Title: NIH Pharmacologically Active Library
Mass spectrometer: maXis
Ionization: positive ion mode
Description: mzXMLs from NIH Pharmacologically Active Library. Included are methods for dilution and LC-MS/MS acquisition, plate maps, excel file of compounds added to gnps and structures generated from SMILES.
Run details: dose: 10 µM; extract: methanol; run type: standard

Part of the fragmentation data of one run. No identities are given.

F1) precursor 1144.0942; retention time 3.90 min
	121.0844,26%
	219.0944,18%
	222.1461,25%
	223.0926,100%
	224.1303,24%
	225.0950,20%
	227.2082,19%
	241.1014,20%
	337.1291,21%
	480.9452,18%
	481.3163,24%
	504.4207,17%
	518.2741,17%
	548.7845,20%
	594.7169,17%
	737.2249,26%
	746.0059,20%
	754.6913,22%
	756.7651,18%
	827.6721,21%
	852.8675,17%
	860.9372,20%
	871.6285,19%
	871.8342,23%
	943.9896,39%
	944.9986,33%
	973.1528,17%
	1009.6383,17%

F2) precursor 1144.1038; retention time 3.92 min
	87.8715,22%
	199.8220,10%
	223.0920,100%
	223.1223,14%
	224.1075,9%
	225.0948,11%
	225.1486,14%
	227.1090,11%
	306.9303,13%
	384.0427,18%
	442.8720,15%
	468.0679,13%
	528.7343,14%
	590.3607,11%
	616.6806,11%
	682.3558,10%
	727.8508,17%
	778.7803,9%
	855.6301,16%
	859.9438,10%
	889.0491,13%
	895.1189,11%
	943.9990,21%
	945.9900,12%
	949.8719,13%
	956.9643,10%
	967.7513,11%
	1045.3394,16%

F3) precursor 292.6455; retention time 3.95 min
	91.0491,36%
	98.0604,52%
	108.0635,40%
	115.0763,64%
	120.0821,58%
	121.0796,40%
	130.0717,60%
	154.0751,47%
	155.0710,79%
	165.0717,36%
	167.1013,38%
	168.0842,51%
	170.0966,41%
	184.0954,37%
	194.0929,38%
	195.1008,44%
	196.1113,39%
	197.1076,36%
	199.1278,50%
	204.0959,40%
	206.9665,50%
	222.0857,38%
	225.1348,100%
	249.1344,61%
	253.1380,48%
	270.1588,60%
	271.1423,51%
	290.2373,37%

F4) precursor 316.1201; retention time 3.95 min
	105.0637,44%
	119.0885,41%
	120.0810,53%
	128.1065,36%
	130.0717,43%
	135.0790,59%
	142.0536,62%
	143.0868,67%
	145.0440,37%
	151.8802,59%
	154.0120,32%
	196.1196,30%
	198.0897,43%
	199.1191,61%
	202.1018,56%
	203.1160,33%
	206.9207,38%
	211.0613,30%
	228.0938,49%
	232.0609,40%
	242.9093,49%
	260.0521,100%
	261.0651,43%
	262.9105,39%
	264.8537,44%
	276.9414,38%
	302.0919,52%
	316.1155,51%

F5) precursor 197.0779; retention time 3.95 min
	93.9878,37%
	102.9930,58%
	106.9985,20%
	111.9968,53%
	125.0165,40%
	134.0101,53%
	138.9519,100%
	156.9536,86%
	174.9777,49%

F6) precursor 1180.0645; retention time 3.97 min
	133.0900,26%
	181.0858,27%
	184.1143,28%
	223.0895,36%
	259.0566,100%
	259.1161,23%
	259.1673,35%
	260.0621,22%
	261.0484,30%
	291.1128,38%
	337.1213,31%
	464.7793,21%
	598.2940,24%
	602.8010,26%
	607.2807,33%
	716.7241,20%
	766.1782,27%
	786.2968,22%
	788.5979,31%
	868.1580,26%
	921.2828,29%
	923.2109,27%
	943.9724,39%
	944.0214,23%
	949.2950,20%
	975.3198,30%
	1050.5709,23%
	1124.4830,21%

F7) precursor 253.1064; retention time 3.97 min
	71.8997,37%
	98.9966,40%
	100.1107,31%
	125.1021,36%
	126.0065,30%
	126.1071,37%
	127.0140,20%
	128.0212,59%
	129.9945,47%
	137.9885,28%
	149.0190,33%
	153.0188,100%
	155.0115,33%
	159.1626,36%
	163.1014,35%
	165.0672,37%
	170.0447,40%
	171.0220,36%
	171.0455,39%
	180.0213,41%
	180.7993,10%
	194.9535,41%
	214.0123,22%
	216.9164,30%
	218.8909,31%
	234.9467,34%

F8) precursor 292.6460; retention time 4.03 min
	98.0561,25%
	115.0506,27%
	120.0792,100%
	123.1187,15%
	123.1363,15%
	141.0684,17%
	144.0836,21%
	149.8170,15%
	154.0693,26%
	167.0735,46%
	168.0794,90%
	182.0941,22%
	194.0945,30%
	195.1044,22%
	196.1118,15%
	208.0790,20%
	209.0948,22%
	210.0911,49%
	211.0982,23%
	221.1005,18%
	223.1231,22%
	225.1346,24%
	227.1167,27%
	238.1051,16%
	245.1257,23%
	253.1331,29%
	270.1573,50%
	271.1418,59%

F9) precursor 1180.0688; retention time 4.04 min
	100.1246,13%
	130.0376,17%
	212.0861,14%
	221.8900,14%
	252.1595,11%
	255.1392,12%
	256.9068,15%
	257.1110,17%
	259.0543,100%
	260.0541,17%
	319.1886,15%
	398.1493,23%
	407.7020,13%
	546.0779,15%
	601.4772,10%
	604.9285,10%
	732.0986,11%
	868.3572,11%
	896.8044,15%
	909.7375,12%
	937.1058,17%
	944.0002,46%
	945.0558,12%
	945.9494,12%
	946.2249,17%
	997.3040,17%
	1008.5745,11%
	1163.0460,13%

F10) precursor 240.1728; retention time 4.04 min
	128.0592,22%
	129.9809,23%
	141.9824,22%
	144.0748,24%
	158.0921,23%
	161.1171,19%
	170.0836,26%
	181.0831,22%
	182.0878,32%
	184.1068,12%
	185.1122,17%
	195.1063,26%
	196.1053,20%
	197.1155,100%
	225.1066,23%
	238.1555,22%

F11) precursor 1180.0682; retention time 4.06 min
	62.9324,10%
	70.0419,10%
	133.1452,6%
	211.8226,6%
	230.9587,9%
	257.1176,6%
	259.0547,100%
	260.0559,15%
	260.0815,8%
	261.0582,13%
	274.1629,10%
	395.3388,11%
	510.9231,6%
	533.4175,7%
	572.3692,10%
	609.3871,7%
	686.4487,9%
	716.3728,7%
	740.6927,7%
	778.2473,8%
	878.2100,6%
	880.0868,7%
	888.2780,7%
	941.1690,6%
	943.9964,18%
	944.0494,7%
	944.9861,10%
	945.0811,6%

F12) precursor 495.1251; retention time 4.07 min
	145.0393,12%
	147.9664,29%
	167.9696,8%
	194.1124,9%
	221.1732,12%
	245.1637,15%
	252.8333,25%
	255.1490,31%
	257.9001,6%
	259.0577,100%
	259.1418,5%
	259.2155,14%
	259.8119,27%
	259.8729,12%
	260.0570,59%
	260.9360,22%
	261.0668,23%
	262.9301,39%
	267.0286,24%
	275.1096,15%
	276.7097,6%
	280.8606,13%
	299.0141,30%
	358.8245,22%
	362.9915,21%
	376.9571,16%
	420.8971,6%
	456.8580,19%

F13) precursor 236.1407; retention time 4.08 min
	107.0819,22%
	119.0800,22%
	121.0297,18%
	124.1081,20%
	134.9544,18%
	136.0500,46%
	138.0470,20%
	140.9647,17%
	142.1221,100%
	143.1222,22%
	149.0204,17%
	156.9757,6%
	162.0662,18%
	216.9549,22%
	222.1277,23%

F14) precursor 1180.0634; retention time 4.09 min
	146.1683,10%
	221.2031,17%
	259.0562,100%
	260.0574,29%
	280.0942,13%
	556.8339,11%
	645.6776,10%
	689.7021,17%
	729.5986,14%
	738.1172,12%
	738.9177,11%
	765.6065,20%
	783.8218,9%
	791.8780,12%
	813.0326,14%
	824.1944,18%
	825.6475,11%
	844.6279,9%
	858.7955,13%
	895.6799,13%
	943.9885,27%
	944.0072,31%
	944.0727,16%
	944.7272,14%
	944.9936,17%
	972.4703,10%
	984.8177,9%
	1081.6760,12%

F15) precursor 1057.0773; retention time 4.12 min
	52.9105,26%
	107.9747,36%
	110.0654,27%
	136.0686,56%
	226.9533,24%
	274.2752,24%
	319.2638,24%
	343.1420,24%
	437.7396,20%
	440.8141,17%
	464.2052,22%
	515.8981,27%
	521.1465,22%
	601.7224,24%
	607.7281,26%
	642.8030,28%
	693.7172,23%
	718.9062,18%
	728.9904,20%
	756.5627,22%
	786.0300,25%
	800.7523,31%
	824.7945,20%
	835.1561,28%
	903.8054,22%
	943.9940,100%
	945.0024,27%
	980.9051,36%

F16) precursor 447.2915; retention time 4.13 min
	164.2117,22%
	202.1076,34%
	206.0828,28%
	237.0542,36%
	268.2106,22%
	277.9395,34%
	306.0383,27%
	315.2044,31%
	335.1436,18%
	347.0276,27%
	362.0327,25%
	363.9287,20%
	371.4205,42%
	385.2607,28%
	388.9496,21%
	428.1558,29%
	444.1548,28%
	447.2894,100%

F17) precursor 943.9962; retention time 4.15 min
	155.9025,32%
	161.0969,32%
	187.1053,45%
	233.1052,33%
	351.9988,41%
	371.1787,35%
	449.8440,35%
	452.4355,56%
	480.8529,32%
	518.9579,32%
	555.8049,47%
	561.7567,34%
	566.0106,39%
	573.2502,61%
	588.9298,46%
	595.9302,33%
	597.8851,33%
	599.1317,32%
	662.6746,40%
	682.5219,39%
	702.6516,35%
	736.6837,42%
	772.8315,45%
	787.5978,46%
	814.8712,40%
	829.6306,56%
	852.5933,51%
	943.9969,100%

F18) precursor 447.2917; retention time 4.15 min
	98.0877,30%
	139.1248,29%
	177.1831,23%
	199.0518,34%
	206.8950,21%
	211.0439,21%
	213.0380,30%
	235.0633,20%
	235.9368,25%
	237.0664,48%
	240.0576,26%
	247.1310,25%
	248.0078,26%
	253.0675,20%
	256.8909,24%
	263.0719,20%
	268.0736,20%
	288.8825,26%
	319.8860,27%
	334.1895,22%
	344.0712,26%
	346.0900,21%
	361.1241,25%
	371.0905,30%
	412.8545,27%
	444.1839,20%
	445.1661,20%
	447.2911,100%

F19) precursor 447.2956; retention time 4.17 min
	114.0877,26%
	165.9711,28%
	171.0871,24%
	189.0707,25%
	202.0820,22%
	202.1104,20%
	210.0620,31%
	215.0356,20%
	219.9405,32%
	220.8654,20%
	221.9731,20%
	222.0350,20%
	233.1173,24%
	271.9230,22%
	276.9480,25%
	285.9906,21%
	287.9225,24%
	304.8415,26%
	327.1030,27%
	329.2015,20%
	335.9018,32%
	344.0638,20%
	366.2446,23%
	375.1158,21%
	385.8701,27%
	445.1828,20%
	445.3046,30%
	447.2928,100%

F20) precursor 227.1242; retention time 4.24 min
	114.0900,48%
	116.9308,52%
	120.9487,23%
	128.0233,61%
	138.0659,34%
	138.9631,100%
	151.0354,34%
	157.9272,56%
	158.0648,40%
	166.9549,79%
	168.0678,37%
	171.0959,34%
	173.9999,36%
	174.9780,28%
	177.1807,26%
	181.0057,57%
	185.1233,39%
	211.0037,33%
	212.9221,46%

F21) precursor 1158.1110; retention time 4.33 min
	132.9847,14%
	236.1636,16%
	237.1074,100%
	238.1103,48%
	239.0870,12%
	239.1338,8%
	241.8438,7%
	244.1025,11%
	275.1231,9%
	327.0173,8%
	412.1761,12%
	561.8946,11%
	603.7897,7%
	646.7809,12%
	671.7192,11%
	726.7783,7%
	747.6110,8%
	762.4708,10%
	769.5606,11%
	827.7356,9%
	847.3723,10%
	866.7468,7%
	869.8083,7%
	876.9730,12%
	899.2518,8%
	943.9837,23%
	945.0334,9%
	1053.8335,7%

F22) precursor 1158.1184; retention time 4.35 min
	104.8639,11%
	107.9643,14%
	204.9215,10%
	205.9628,12%
	215.9094,10%
	235.1275,10%
	236.1542,23%
	236.9348,10%
	237.1082,100%
	238.1103,14%
	239.0812,12%
	239.1053,10%
	239.1489,11%
	241.0735,9%
	245.1108,8%
	303.1032,13%
	527.5635,19%
	683.9896,9%
	757.1426,14%
	785.6724,11%
	801.5969,10%
	868.7066,12%
	889.3701,13%
	897.8906,10%
	913.0134,9%
	943.9666,13%
	945.9872,9%
	998.6318,9%

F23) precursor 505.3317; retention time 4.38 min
	135.0052,4%
	197.0687,3%
	220.9218,4%
	232.8654,4%
	238.1158,4%
	244.7900,6%
	269.9738,4%
	273.0864,4%
	276.8688,3%
	277.2631,3%
	285.7822,2%
	290.1935,3%
	300.9965,3%
	326.9954,3%
	327.0854,1%
	333.9097,3%
	346.9796,3%
	374.9273,3%
	376.2118,4%
	436.9651,4%
	447.2946,4%
	463.0264,2%
	467.8314,4%
	494.3195,4%
	497.6796,2%
	500.8684,3%
	503.6690,3%
	505.3336,100%

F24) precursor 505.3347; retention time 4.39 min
	119.8326,5%
	164.8424,4%
	185.0095,5%
	196.9207,4%
	215.1205,4%
	234.1489,4%
	237.1217,4%
	239.2351,4%
	255.1459,4%
	264.0610,4%
	273.1686,5%
	275.9753,5%
	294.1537,4%
	300.1718,4%
	310.9642,4%
	315.1268,4%
	317.7717,4%
	327.6760,4%
	332.8739,5%
	346.9203,6%
	364.9548,4%
	369.7731,6%
	397.2885,5%
	406.0724,5%
	450.1569,5%
	494.7843,4%
	503.2009,5%
	505.3343,100%

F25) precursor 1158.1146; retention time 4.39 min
	98.9947,12%
	159.0623,10%
	181.0458,11%
	193.2040,11%
	216.0323,12%
	237.1078,100%
	238.0083,7%
	238.1236,10%
	239.1281,9%
	241.0704,6%
	241.1909,9%
	253.0329,12%
	256.1133,13%
	500.2806,8%
	515.2064,9%
	526.1290,10%
	611.9796,11%
	726.7025,7%
	806.4846,8%
	827.7234,8%
	842.1996,9%
	872.2925,10%
	943.9916,18%
	944.9708,10%
	944.9863,9%
	945.0096,8%
	967.8201,8%
	993.2488,8%

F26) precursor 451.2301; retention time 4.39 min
	107.9891,14%
	127.9693,30%
	129.0591,30%
	135.0746,24%
	151.0084,28%
	154.9522,27%
	205.0042,28%
	208.8351,30%
	236.1586,22%
	237.1051,100%
	238.1066,18%
	291.9117,21%
	322.1080,24%
	323.2199,19%
	341.2365,27%
	414.0772,27%

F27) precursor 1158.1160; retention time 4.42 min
	107.9663,26%
	129.0184,28%
	212.9365,33%
	216.9489,47%
	237.1076,100%
	238.1096,28%
	239.0959,29%
	239.1827,39%
	239.9313,26%
	239.9961,29%
	242.0603,35%
	243.9530,34%
	321.1977,32%
	492.1137,33%
	718.7296,29%
	721.2664,33%
	743.7023,41%
	772.6826,27%
	782.8964,29%
	836.9511,34%
	868.0062,26%
	869.6606,30%
	915.6675,29%
	943.9655,37%
	964.1081,37%
	1017.8827,25%
	1022.4027,27%
	1079.4506,24%

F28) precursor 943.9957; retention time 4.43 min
	102.0017,41%
	112.9553,32%
	152.0546,48%
	171.0769,36%
	282.1063,44%
	362.9348,48%
	397.2290,43%
	419.8648,48%
	430.8497,44%
	437.8560,35%
	469.5033,45%
	470.8110,38%
	511.7290,32%
	559.7635,33%
	561.1395,32%
	602.7039,38%
	637.7812,37%
	640.3071,52%
	696.7292,35%
	698.2064,49%
	710.2545,40%
	716.1334,33%
	730.2213,36%
	735.6313,35%
	746.6909,37%
	798.9731,42%
	862.6548,32%
	943.9917,100%

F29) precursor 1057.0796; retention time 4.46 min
	134.9982,35%
	136.0700,100%
	158.0221,37%
	362.0251,41%
	460.3659,39%
	463.4973,34%
	480.1942,40%
	488.9836,66%
	549.7729,35%
	588.9590,38%
	638.9979,41%
	664.6592,35%
	692.9827,35%
	693.6168,46%
	759.9271,42%
	772.6823,55%
	773.7117,35%
	802.6055,38%
	803.2485,47%
	822.6741,40%
	833.2294,50%
	850.7116,49%
	868.6334,36%
	926.6830,38%
	943.9910,89%
	945.9806,38%
	977.0055,46%
	1022.5997,37%

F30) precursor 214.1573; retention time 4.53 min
	105.0697,46%
	106.0740,33%
	117.1288,33%
	128.0638,36%
	129.0658,38%
	131.0725,35%
	134.9380,29%
	142.9803,30%
	143.0089,44%
	143.0851,27%
	148.1020,26%
	154.0674,43%
	156.0800,88%
	157.0848,35%
	158.1022,26%
	158.8715,33%
	167.0679,28%
	170.0214,40%
	170.0967,30%
	171.1009,91%
	172.1097,100%
	174.0417,28%
	183.0087,29%
	184.1105,36%
	185.9799,33%
	188.0049,22%
	196.0751,31%
	200.0000,30%

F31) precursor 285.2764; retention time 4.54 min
	97.0732,38%
	115.0528,55%
	116.0049,32%
	117.0749,36%
	142.0940,43%
	147.1178,49%
	149.1357,55%
	175.0173,100%
	184.1116,40%
	185.1201,45%
	197.9721,35%
	198.9283,40%
	201.0478,56%
	208.9529,26%
	210.1226,49%
	211.0961,34%
	212.1355,38%
	222.0028,22%
	225.1306,42%
	228.0699,38%

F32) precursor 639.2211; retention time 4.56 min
	105.0692,10%
	165.0186,10%
	167.0962,13%
	184.0360,10%
	188.0349,25%
	192.0491,13%
	250.1691,10%
	266.1186,11%
	269.0457,15%
	285.1699,11%
	286.0815,9%
	317.0871,10%
	322.1971,11%
	324.2188,10%
	325.0975,14%
	328.0903,25%
	331.1036,100%
	331.1691,10%
	332.1051,31%
	332.1405,15%
	333.1142,11%
	337.1031,11%
	339.0868,10%
	341.2343,11%
	353.0827,12%
	413.0083,10%
	476.9372,11%
	486.9697,12%

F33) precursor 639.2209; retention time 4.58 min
	134.1139,6%
	146.0767,9%
	160.0302,7%
	192.0409,6%
	200.9942,6%
	213.0672,7%
	218.0085,6%
	231.0011,9%
	267.7870,7%
	269.0457,8%
	273.0106,6%
	276.0347,6%
	283.0665,7%
	298.8524,7%
	314.1028,8%
	327.8741,7%
	328.0936,87%
	329.0971,15%
	330.0835,8%
	330.9954,6%
	331.1031,100%
	332.1068,40%
	335.7289,7%
	365.0798,11%
	366.0729,6%
	388.1689,6%
	456.1011,7%
	637.3086,6%

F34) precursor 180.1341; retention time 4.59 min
	116.9716,47%
	120.0406,100%
	121.0449,46%
	133.9894,32%
	142.9756,38%
	151.9760,44%
	152.8791,5%

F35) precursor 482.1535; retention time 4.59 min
	103.0577,25%
	105.0686,69%
	107.9250,21%
	122.0983,23%
	180.8101,16%
	182.9172,16%
	188.0293,16%
	192.0459,18%
	200.0008,28%
	216.9840,17%
	220.1443,16%
	227.9708,16%
	233.0280,16%
	234.0057,19%
	240.0084,16%
	243.9891,20%
	250.1724,21%
	255.0565,18%
	257.8106,19%
	281.0174,18%
	328.0933,100%
	332.0536,17%
	338.0891,19%
	347.0698,19%
	348.0690,18%
	365.0785,42%
	366.0824,31%
	370.9872,17%

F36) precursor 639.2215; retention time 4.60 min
	103.0537,4%
	105.0646,5%
	112.0939,4%
	192.0382,4%
	199.0884,4%
	225.9946,5%
	228.1692,4%
	277.8167,4%
	316.3150,4%
	320.0620,5%
	328.0942,34%
	329.0956,4%
	331.1042,100%
	332.1048,14%
	336.7343,4%
	337.0887,5%
	365.0767,6%
	377.0925,6%
	411.0853,4%
	434.4929,5%

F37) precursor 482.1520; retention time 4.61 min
	103.9771,56%
	105.0685,40%
	120.0790,31%
	123.0393,40%
	175.0279,43%
	188.0343,50%
	190.0409,34%
	192.0520,31%
	232.2461,50%
	243.9924,74%
	251.1320,48%
	252.1254,40%
	265.1131,35%
	268.0452,46%
	279.9940,33%
	294.9051,42%
	297.2202,40%
	302.2132,39%
	320.0607,44%
	321.2155,32%
	328.0965,100%
	337.1003,35%
	348.0829,33%
	349.1184,32%
	366.0773,35%
	367.1253,39%
	370.9221,41%
	384.0935,33%

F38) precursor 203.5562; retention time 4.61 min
	81.9301,33%
	96.9536,16%
	105.0250,28%
	105.0708,100%
	106.0632,19%
	114.0282,55%
	116.8681,26%
	128.9799,22%
	132.0474,27%
	132.9940,23%
	134.9473,21%
	138.9700,25%
	141.0591,26%
	144.0725,22%
	152.9813,17%
	160.0318,44%
	163.1219,31%
	165.9917,22%
	169.9869,29%
	170.0163,27%
	172.0023,21%
	172.9891,23%
	175.9719,20%
	181.0163,25%
	189.9970,21%
	190.0162,57%
	192.0023,29%
	199.9997,27%

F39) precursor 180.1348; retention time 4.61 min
	87.0134,23%
	100.9270,19%
	115.9663,23%
	116.0349,5%
	120.0454,100%
	125.9597,24%

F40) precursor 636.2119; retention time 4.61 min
	105.0679,18%
	157.8121,23%
	162.0585,20%
	170.0189,22%
	219.1149,25%
	262.0060,20%
	266.1415,22%
	269.1862,18%
	280.0110,26%
	284.1561,23%
	313.2040,20%
	320.2281,22%
	322.1115,27%
	323.2198,21%
	324.1617,18%
	328.0953,47%
	330.0474,18%
	330.0763,18%
	331.1016,100%
	332.0920,19%
	336.8147,24%
	337.0777,19%
	363.1129,25%
	395.0342,22%
	396.7331,29%
	410.0649,34%
	475.0398,22%
	555.7021,19%

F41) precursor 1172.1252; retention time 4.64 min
	218.1320,14%
	231.1010,14%
	243.0306,14%
	250.1774,17%
	251.1250,100%
	252.1207,24%
	254.1359,12%
	256.9518,13%
	268.9707,14%
	345.9792,18%
	410.1416,12%
	447.9593,19%
	650.9377,12%
	655.8780,11%
	669.9966,12%
	734.8973,12%
	820.2900,19%
	822.9372,12%
	842.7888,12%
	866.8514,12%
	872.5864,11%
	874.8043,14%
	878.7826,13%
	901.9030,11%
	943.9819,13%
	945.0157,11%
	1003.0712,12%
	1025.7660,11%

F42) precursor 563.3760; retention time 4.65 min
	140.0797,2%
	164.9727,2%
	167.0242,2%
	169.0160,3%
	205.7972,2%
	250.1724,2%
	288.8658,3%
	290.1494,3%
	324.8644,2%
	328.8588,2%
	352.9370,2%
	359.0093,2%
	364.8749,4%
	383.7620,2%
	430.2878,2%
	438.9352,3%
	472.4448,2%
	476.7419,2%
	516.2594,2%
	518.2648,2%
	535.1291,2%
	543.1197,2%
	543.6486,2%
	545.3392,2%
	551.3050,2%
	554.1970,2%
	558.8596,2%
	563.3741,100%

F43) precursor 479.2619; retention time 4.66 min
	68.9468,19%
	120.1488,13%
	121.1391,16%
	135.9295,14%
	154.1257,13%
	167.9206,16%
	177.0270,10%
	209.8948,12%
	217.9850,10%
	221.1111,11%
	249.1314,11%
	250.0119,13%
	250.1745,100%
	251.1239,38%
	251.1818,40%
	252.0775,15%
	252.1326,18%
	252.1807,30%
	264.1644,12%
	274.0476,11%
	285.0995,13%
	286.1995,12%
	329.0537,12%
	338.1639,12%
	341.2198,13%
	379.2445,13%
	394.3105,16%
	434.2896,13%

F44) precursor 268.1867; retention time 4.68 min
	91.0511,47%
	105.0658,49%
	111.9590,45%
	115.0443,53%
	120.0789,51%
	126.0200,55%
	132.8904,52%
	137.1458,46%
	145.0897,49%
	147.0937,42%
	157.0778,49%
	159.0873,45%
	168.0806,45%
	170.0864,47%
	181.0859,67%
	182.0998,42%
	183.0890,53%
	184.1117,46%
	194.0938,48%
	197.0966,54%
	202.9319,40%
	203.0226,55%
	209.0853,53%
	210.1371,51%
	211.1172,100%
	231.0918,54%
	231.9307,72%
	259.8857,42%

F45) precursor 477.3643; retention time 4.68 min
	60.0405,7%
	115.0934,6%
	140.9787,5%
	150.0901,7%
	181.0565,7%
	181.2172,5%
	187.2170,6%
	219.1060,9%
	221.2650,7%
	233.0476,5%
	233.1600,6%
	234.0087,7%
	246.1527,5%
	250.1754,100%
	251.1304,7%
	251.1845,11%
	262.1689,6%
	268.1878,6%
	268.8564,6%
	285.1768,5%
	289.9324,5%
	294.0136,11%
	308.0543,9%
	316.0212,6%
	330.9990,6%
	344.0419,7%
	416.8723,6%
	475.3190,7%

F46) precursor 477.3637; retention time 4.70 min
	70.0336,9%
	89.0753,9%
	96.0074,7%
	134.0632,8%
	151.1650,9%
	156.8908,8%
	156.9456,7%
	167.0834,8%
	172.0911,8%
	172.1851,7%
	216.1112,6%
	216.1785,8%
	250.0843,7%
	250.1777,100%
	250.9160,9%
	251.1766,23%
	252.1798,11%
	252.2040,7%
	265.1034,7%
	273.0238,7%
	300.9136,10%
	341.7347,10%
	341.9297,9%
	351.1258,9%
	368.9391,10%
	391.0605,10%
	429.2728,7%
	466.0722,7%

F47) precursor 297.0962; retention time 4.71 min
	47.0137,15%
	62.9261,11%
	84.9592,14%
	92.0490,11%
	93.0582,11%
	97.0124,9%
	105.0454,15%
	112.0559,9%
	112.9892,7%
	118.0465,9%
	120.0441,19%
	121.0428,6%
	122.1116,9%
	127.9062,8%
	136.0604,11%
	143.0018,9%
	146.0169,11%
	163.0329,7%
	177.9285,13%
	178.0603,100%
	179.0623,14%
	185.1124,9%
	186.1184,10%
	215.0883,12%
	220.1591,7%
	226.1203,8%
	230.9225,9%
	283.1100,8%

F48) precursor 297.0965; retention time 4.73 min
	60.9508,5%
	87.0765,6%
	89.9811,9%
	92.0528,7%
	94.0680,7%
	102.0881,7%
	117.0456,8%
	118.0418,6%
	120.0440,9%
	133.0419,8%
	135.0514,9%
	146.0187,7%
	160.1057,7%
	171.9579,9%
	178.0598,100%
	179.0570,20%
	184.0037,12%
	193.0656,5%
	193.9378,7%
	198.0983,8%
	210.0939,7%
	215.1876,9%
	220.8833,6%
	227.0791,7%
	252.0302,6%
	282.2032,6%
	295.1991,7%

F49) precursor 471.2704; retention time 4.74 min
	143.9937,12%
	167.9903,11%
	172.0076,11%
	188.0350,16%
	210.8649,13%
	214.1057,12%
	239.0227,14%
	241.0642,18%
	247.1258,100%
	248.1299,56%
	248.8300,14%
	249.9930,13%
	250.1771,40%
	251.1683,11%
	255.1523,15%
	267.1458,15%
	313.2780,14%
	314.9678,18%
	324.2334,11%
	335.2130,15%
	352.9034,14%
	353.1390,16%
	364.8560,15%
	366.2716,20%
	371.2097,14%
	390.0969,15%
	414.0164,14%
	468.9083,12%

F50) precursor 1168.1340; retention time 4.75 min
	127.1689,25%
	175.0306,17%
	185.1801,21%
	221.1378,26%
	232.7317,20%
	247.1286,100%
	248.1397,30%
	250.1662,23%
	251.0800,25%
	251.1178,34%
	252.1376,24%
	254.8567,18%
	265.1365,24%
	381.0569,28%
	632.2990,20%
	687.8472,19%
	726.8635,16%
	802.7300,33%
	808.8943,22%
	837.8268,18%
	854.6876,17%
	900.8991,18%
	928.2868,29%
	943.9811,48%
	944.9949,24%
	946.0117,18%
	959.6082,22%
	983.3185,18%

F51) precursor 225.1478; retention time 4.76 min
	59.0590,47%
	68.9798,16%
	75.9242,59%
	107.0480,22%
	121.0603,37%
	122.9400,18%
	138.9606,96%
	140.9858,57%
	148.1263,44%
	150.0755,15%
	151.0353,15%
	156.0742,49%
	159.0748,45%
	164.1072,11%
	167.0680,42%
	170.0864,58%
	171.1107,46%
	177.0826,49%
	178.0932,66%
	184.9634,39%
	193.9350,43%
	195.0963,47%
	195.1426,44%
	196.9653,25%
	197.9134,43%
	210.1236,100%
	212.1240,31%
	225.1447,68%
